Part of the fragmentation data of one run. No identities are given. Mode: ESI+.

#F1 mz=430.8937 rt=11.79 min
**intense, > 30 %** 158.957 / 226.941 / 365.090
**moderate, 5–30 %** 90.974 / 104.985 / 111.115 / 132.978 / 134.994 / 157.140 / 158.992 / 168.979 / 175.051 / 177.011 / 184.873 / 225.967 / 229.076 / 243.065 / 244.114 / 269.089 / 274.174 / 296.139 / 303.221 / 317.153 / 326.194 / 339.125 / 347.086 / 358.168 / 366.091 / 369.191 / 385.289 / 386.172 / 387.172 / 399.444 / 428.311 / 429.262 / 429.371

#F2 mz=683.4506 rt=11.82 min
**intense, > 30 %** 615.467 / 616.467
**moderate, 5–30 %** 87.039 / 90.974 / 115.087 / 120.987 / 169.077 / 175.946 / 203.119 / 216.910 / 231.087 / 244.988 / 272.964 / 285.046 / 286.107 / 295.285 / 309.263 / 325.276 / 331.193 / 342.164 / 343.201 / 377.213 / 417.229 / 447.263 / 472.269 / 495.805 / 497.260 / 506.332 / 551.315 / 615.354 / 616.563 / 616.608 / 617.465 / 619.399 / 671.485 / 680.514

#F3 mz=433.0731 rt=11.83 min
**intense, > 30 %** 162.988 / 365.090
**moderate, 5–30 %** 90.974 / 91.053 / 97.065 / 103.071 / 104.983 / 109.094 / 116.068 / 139.087 / 158.956 / 161.013 / 172.089 / 204.911 / 219.138 / 219.161 / 221.040 / 231.045 / 265.172 / 269.067 / 305.078 / 313.166 / 327.210 / 341.234 / 343.271 / 360.135 / 365.181 / 366.095 / 367.102 / 371.429 / 384.105 / 385.188 / 415.210 / 430.224 / 431.198 / 431.251

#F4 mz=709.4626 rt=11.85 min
**intense, > 30 %** 641.481 / 642.482
**moderate, 5–30 %** 64.967 / 90.975 / 132.980 / 148.977 / 162.992 / 191.021 / 200.943 / 202.906 / 211.085 / 226.943 / 239.114 / 243.933 / 245.099 / 284.943 / 286.803 / 297.975 / 315.947 / 325.199 / 345.813 / 373.216 / 374.222 / 400.230 / 415.104 / 429.329 / 437.166 / 607.440 / 639.465 / 640.471 / 643.485 / 648.495 / 707.411 / 707.818
**faint, ≤ 5 %** 399.213 / 503.289

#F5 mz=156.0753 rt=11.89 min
**intense, > 30 %** 156.074
**moderate, 5–30 %** 79.054 / 104.043 / 112.070 / 126.046 / 127.048 / 128.055 / 129.055 / 152.047 / 154.059
**faint, ≤ 5 %** 117.041 / 146.056

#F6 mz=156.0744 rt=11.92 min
**intense, > 30 %** 156.074
**moderate, 5–30 %** 76.967 / 77.038 / 78.031 / 80.045 / 81.030 / 86.077 / 103.053 / 108.025 / 112.102 / 115.047 / 128.060 / 130.063
**faint, ≤ 5 %** 129.060 / 146.055 / 154.058

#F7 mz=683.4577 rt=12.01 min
**intense, > 30 %** 615.473 / 616.473
**moderate, 5–30 %** 90.974 / 90.993 / 133.083 / 173.119 / 233.157 / 240.225 / 257.245 / 301.264 / 302.210 / 304.228 / 313.271 / 322.192 / 323.145 / 335.240 / 336.268 / 342.192 / 439.179 / 449.276 / 491.247 / 495.251 / 505.290 / 579.885 / 606.633 / 606.937 / 607.357 / 611.559 / 616.183 / 617.482 / 617.567 / 619.494 / 629.341 / 680.440 / 681.480 / 681.586

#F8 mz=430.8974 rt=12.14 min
**intense, > 30 %** 90.975 / 158.958 / 365.093
**moderate, 5–30 %** 45.028 / 146.020 / 149.009 / 159.965 / 170.997 / 177.012 / 185.145 / 188.103 / 200.117 / 206.981 / 210.078 / 213.004 / 213.131 / 221.068 / 226.943 / 227.966 / 229.075 / 231.091 / 232.021 / 233.060 / 297.087 / 311.282 / 315.082 / 347.087 / 360.168 / 366.092 / 371.248 / 375.146 / 384.256 / 428.148 / 429.207 / 429.270 / 429.307

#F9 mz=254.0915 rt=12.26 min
**intense, > 30 %** 87.041 / 172.092
**moderate, 5–30 %** 51.908 / 71.937 / 86.056 / 87.108 / 88.047 / 91.055 / 99.103 / 101.057 / 112.072 / 114.120 / 126.082 / 132.053 / 138.124 / 141.064 / 157.082 / 158.082 / 161.113 / 170.065 / 170.094 / 173.095 / 175.139 / 180.088 / 184.068 / 186.108 / 188.059 / 194.121 / 212.230 / 252.239
**faint, ≤ 5 %** 114.862 / 185.075

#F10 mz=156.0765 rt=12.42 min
**intense, > 30 %** 156.077
**moderate, 5–30 %** 59.053 / 63.057 / 81.051 / 96.048 / 103.048 / 104.058 / 117.055 / 121.091 / 128.060 / 129.065 / 143.073 / 145.057 / 154.055
**faint, ≤ 5 %** 127.047

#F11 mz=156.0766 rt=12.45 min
**intense, > 30 %** 156.077
**moderate, 5–30 %** 51.056 / 77.037 / 78.037 / 80.048 / 91.053 / 103.052 / 104.045 / 113.034 / 127.047 / 127.110 / 128.062 / 129.063 / 130.062 / 148.998 / 154.057 / 154.129

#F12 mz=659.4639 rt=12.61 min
**intense, > 30 %** 591.478 / 592.486
**moderate, 5–30 %** 67.024 / 107.969 / 163.035 / 176.076 / 176.987 / 217.034 / 241.038 / 253.990 / 254.091 / 294.170 / 301.199 / 321.129 / 352.979 / 387.030 / 425.105 / 425.249 / 448.236 / 455.330 / 469.559 / 473.228 / 478.388 / 481.240 / 490.973 / 513.684 / 518.403 / 589.411 / 592.186 / 593.481 / 594.485 / 656.487 / 657.354 / 657.424 / 657.469 / 657.513

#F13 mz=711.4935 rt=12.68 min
**intense, > 30 %** 643.507 / 644.510
**moderate, 5–30 %** 90.972 / 176.968 / 177.005 / 193.085 / 197.080 / 205.034 / 222.959 / 226.951 / 252.083 / 267.108 / 294.190 / 306.029 / 327.218 / 342.202 / 439.196 / 440.017 / 441.181 / 441.214 / 451.292 / 456.484 / 466.776 / 475.193 / 475.249 / 480.224 / 484.065 / 501.111 / 543.293 / 640.422 / 644.623 / 645.316 / 645.507 / 667.366 / 708.479 / 711.500

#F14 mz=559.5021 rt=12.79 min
**intense, > 30 %** 559.502
**moderate, 5–30 %** 90.972 / 184.884 / 365.095 / 515.309
**faint, ≤ 5 %** 88.876 / 120.989 / 134.996 / 148.930 / 148.983 / 153.021 / 156.133 / 157.969 / 159.085 / 161.034 / 162.993 / 170.957 / 179.064 / 183.025 / 184.976 / 185.886 / 214.002 / 216.964 / 226.948 / 264.087 / 284.952 / 287.154 / 288.059 / 291.070 / 391.321 / 421.221 / 513.386 / 516.308 / 549.772 / 552.750 / 557.352

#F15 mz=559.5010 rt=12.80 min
**intense, > 30 %** 559.502
**faint, ≤ 5 %** 90.975 / 148.979 / 150.982 / 158.962 / 177.020 / 191.063 / 199.963 / 205.003 / 205.074 / 217.075 / 226.944 / 231.098 / 241.047 / 252.876 / 254.090 / 265.154 / 282.824 / 287.079 / 301.119 / 308.183 / 324.895 / 353.062 / 359.212 / 365.084 / 409.112 / 422.720 / 424.508 / 457.263 / 493.157 / 515.296 / 526.975 / 532.805 / 555.922 / 556.371 / 557.394

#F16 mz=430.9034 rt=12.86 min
**intense, > 30 %** 158.959 / 365.097
**moderate, 5–30 %** 90.975 / 91.000 / 162.989 / 172.088 / 175.030 / 184.883 / 186.908 / 189.091 / 202.097 / 204.102 / 206.981 / 207.092 / 209.071 / 226.947 / 227.945 / 229.156 / 235.123 / 240.259 / 254.108 / 268.939 / 293.130 / 295.018 / 303.238 / 305.079 / 305.148 / 343.209 / 365.160 / 370.193 / 384.183 / 384.250 / 385.291 / 388.305 / 429.270 / 429.304

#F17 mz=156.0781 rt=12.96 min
**intense, > 30 %** 156.078
**moderate, 5–30 %** 95.083 / 104.047 / 112.071 / 128.058 / 130.032 / 130.064 / 143.076 / 145.061 / 147.074 / 149.009 / 154.058

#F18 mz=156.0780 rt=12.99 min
**intense, > 30 %** 156.078
**moderate, 5–30 %** 77.036 / 80.045 / 81.066 / 102.097 / 112.079 / 117.060 / 124.846 / 126.044 / 128.058 / 131.067 / 141.048 / 154.065
**faint, ≤ 5 %** 104.048 / 129.068 / 154.131

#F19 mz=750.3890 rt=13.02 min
**intense, > 30 %** 709.364 / 710.368 / 711.365
**moderate, 5–30 %** 117.088 / 123.038 / 173.020 / 205.118 / 206.104 / 223.948 / 283.073 / 296.184 / 343.202 / 345.193 / 379.229 / 393.032 / 411.151 / 416.846 / 433.266 / 516.201 / 599.715 / 614.413 / 617.500 / 618.502 / 621.162 / 632.424 / 705.965 / 709.117 / 709.482 / 710.525 / 711.139 / 711.527 / 713.352 / 713.437 / 747.462 / 748.466 / 748.551

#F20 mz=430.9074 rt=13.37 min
**intense, > 30 %** 90.976 / 158.961 / 226.950 / 365.102 / 429.276 / 429.309
**moderate, 5–30 %** 110.892 / 129.983 / 148.981 / 158.985 / 159.976 / 161.015 / 162.999 / 177.016 / 202.090 / 213.005 / 227.072 / 228.978 / 254.104 / 267.038 / 277.173 / 283.118 / 295.188 / 297.113 / 305.073 / 312.300 / 314.189 / 315.191 / 320.151 / 326.190 / 341.336 / 345.207 / 366.100 / 371.180 / 371.237 / 429.217

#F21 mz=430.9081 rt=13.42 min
**intense, > 30 %** 90.976 / 158.962 / 226.951 / 365.099 / 429.286
**moderate, 5–30 %** 95.088 / 135.081 / 136.095 / 147.003 / 147.109 / 158.992 / 161.015 / 162.995 / 172.095 / 177.008 / 184.885 / 206.986 / 208.094 / 209.968 / 225.028 / 227.023 / 227.948 / 244.100 / 244.125 / 267.046 / 271.140 / 297.111 / 303.117 / 330.170 / 341.234 / 357.214 / 362.202 / 366.100 / 377.264 / 385.271 / 429.193

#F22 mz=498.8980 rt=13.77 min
**intense, > 30 %** 158.964 / 226.953 / 365.104
**moderate, 5–30 %** 90.975 / 90.992 / 107.085 / 120.989 / 156.986 / 161.019 / 161.141 / 162.997 / 170.963 / 172.094 / 177.015 / 184.893 / 186.114 / 193.084 / 201.056 / 205.047 / 210.047 / 213.013 / 217.094 / 237.066 / 243.938 / 254.040 / 259.996 / 265.130 / 267.042 / 274.142 / 278.982 / 287.155 / 349.133 / 396.178 / 429.302 / 453.326 / 457.268

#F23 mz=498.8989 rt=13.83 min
**intense, > 30 %** 90.976 / 158.964 / 172.091 / 226.951 / 365.104
**moderate, 5–30 %** 90.959 / 102.073 / 124.048 / 140.979 / 158.085 / 159.965 / 161.016 / 162.998 / 173.018 / 177.010 / 177.952 / 182.897 / 184.899 / 186.105 / 186.124 / 197.082 / 217.077 / 229.121 / 235.124 / 237.112 / 251.131 / 259.119 / 265.143 / 305.095 / 332.184 / 335.147 / 345.205 / 367.105 / 455.303 / 459.179 / 496.405

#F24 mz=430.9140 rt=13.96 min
**intense, > 30 %** 90.976 / 158.963 / 226.953 / 365.104
**moderate, 5–30 %** 65.037 / 157.080 / 161.013 / 175.038 / 177.021 / 184.890 / 186.111 / 198.993 / 202.113 / 202.163 / 206.985 / 209.078 / 210.091 / 213.009 / 219.089 / 254.098 / 258.982 / 259.161 / 276.244 / 295.011 / 295.197 / 307.148 / 320.056 / 332.236 / 335.359 / 343.183 / 347.102 / 373.187 / 383.242 / 429.234 / 429.279 / 429.317

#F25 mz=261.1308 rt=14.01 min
**intense, > 30 %** 261.131
**moderate, 5–30 %** 90.979 / 106.068 / 106.091 / 107.051 / 107.964 / 118.130 / 121.067 / 123.043 / 123.063 / 128.061 / 143.086 / 147.087 / 148.060 / 148.106 / 149.063 / 151.112 / 161.097 / 162.105 / 164.083 / 164.108 / 167.993 / 174.074 / 174.126 / 175.119 / 176.104 / 179.111 / 183.086 / 184.104 / 189.093 / 217.160 / 218.104 / 219.126 / 245.111 / 245.156 / 259.231

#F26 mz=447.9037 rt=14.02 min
**intense, > 30 %** 365.105
**moderate, 5–30 %** 90.976 / 107.968 / 110.081 / 130.094 / 137.031 / 158.967 / 161.016 / 184.888 / 348.229 / 365.190 / 366.114 / 392.209 / 445.247 / 446.244 / 446.292
**faint, ≤ 5 %** 147.017 / 159.971 / 177.066 / 182.165 / 212.968 / 252.975 / 253.769 / 259.146 / 262.146 / 275.086 / 298.082 / 316.166 / 322.165 / 347.087 / 361.167 / 369.931 / 375.222 / 381.194 / 390.200 / 399.235

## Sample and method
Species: Homo sapiens
Instrument: maXis
Study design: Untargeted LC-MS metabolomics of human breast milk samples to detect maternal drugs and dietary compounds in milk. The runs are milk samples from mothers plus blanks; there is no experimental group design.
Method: RPLC positive mode, maXis impact HD
Material: breast milk
Dataset: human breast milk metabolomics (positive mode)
